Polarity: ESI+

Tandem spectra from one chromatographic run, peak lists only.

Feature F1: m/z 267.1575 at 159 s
84.0809 7
99.0441 8
121.1014 7
123.0806 7
213.1123 9
231.1229 8
231.1380 8
249.1119 11
249.1480 10
267.1568 100

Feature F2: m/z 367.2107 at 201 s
81.0701 13
84.0809 10
93.0700 10
99.0441 10
105.0701 10
107.0857 10
135.0807 12
180.1023 20
349.1993 12
367.2094 100

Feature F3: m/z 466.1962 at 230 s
81.0699 26
95.0856 15
109.1014 14
119.0857 14
163.0866 23
195.1173 18
285.1231 27
304.1180 21
406.1768 15
466.1971 100

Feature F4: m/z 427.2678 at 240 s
81.0701 16
95.0855 18
107.0856 17
109.0649 12
119.0857 13
121.1014 12
123.0806 16
125.0964 12
355.2598 13
427.2669 100

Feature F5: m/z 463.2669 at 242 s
59.0496 15
81.0700 23
93.0698 18
95.0856 18
107.0857 19
125.0964 21
133.1014 21
135.1173 17
159.1169 15
463.2667 100

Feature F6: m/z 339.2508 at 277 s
69.0701 4
81.0700 5
90.9767 6
95.0856 7
107.0856 4
109.1014 5
119.0862 4
121.1014 7
123.0805 4
339.2510 100

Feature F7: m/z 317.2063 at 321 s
79.0543 7
81.0701 9
95.0857 11
97.0649 20
99.0442 19
123.0813 8
123.1171 8
213.1642 8
240.9766 8
317.2066 100
